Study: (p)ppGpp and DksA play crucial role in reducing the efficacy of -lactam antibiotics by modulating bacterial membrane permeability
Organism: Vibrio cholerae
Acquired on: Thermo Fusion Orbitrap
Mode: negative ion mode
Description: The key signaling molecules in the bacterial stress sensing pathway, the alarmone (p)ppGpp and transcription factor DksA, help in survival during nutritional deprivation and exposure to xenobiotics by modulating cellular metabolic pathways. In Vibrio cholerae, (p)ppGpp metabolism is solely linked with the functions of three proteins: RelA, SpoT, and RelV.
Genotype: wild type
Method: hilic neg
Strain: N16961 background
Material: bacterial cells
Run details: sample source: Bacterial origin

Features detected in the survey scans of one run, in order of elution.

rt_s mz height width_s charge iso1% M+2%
370 327.060 1.2e4 7 - - -
370 499.108 1.2e4 11 - - -
370 306.930 1.0e4 7 - - -
370 303.120 7.9e3 11 - - -
370 417.017 7.6e3 7 - - -
370 110.985 6.2e3 9 - - -
372 518.070 5.1e4 7 - - -
372 482.102 4.9e4 7 - - -
372 444.033 4.8e4 18 1 13 -
372 244.939 3.7e4 9 - - -
372 495.043 3.5e4 7 - - -
372 419.989 3.0e4 9 - - -
372 257.007 2.9e4 19 - - -
372 347.053 2.6e4 12 - - -
372 313.045 1.9e4 9 - - -
372 360.985 1.8e4 9 - - -
372 329.031 1.8e4 11 - - -
372 389.132 1.8e4 7 - - -
372 378.960 1.8e4 7 - - -
372 380.976 1.6e4 7 - - -
372 401.026 1.6e4 9 - - -
372 619.828 1.4e4 9 - - -
372 304.115 1.2e4 9 - - -
372 421.986 1.1e4 7 - - -
372 398.053 7.1e3 7 - - -
372 226.996 6.8e3 18 - - -
372 153.991 5.6e3 12 - - -
372 279.233 5.5e3 58 - - -
374 243.099 4.9e4 7 - - -
374 524.627 4.6e4 7 2 35 -
374 273.121 4.5e4 9 - - -
374 318.512 4.4e4 9 - - -
374 283.070 3.7e4 7 - - -
374 347.040 3.0e4 11 - - -
374 306.050 2.4e4 9 - - -
374 334.126 2.4e4 9 - - -
374 375.116 2.0e4 7 - - -
374 255.110 1.6e4 11 - - -
374 401.016 1.6e4 19 - - -
374 638.031 1.5e4 7 - - -
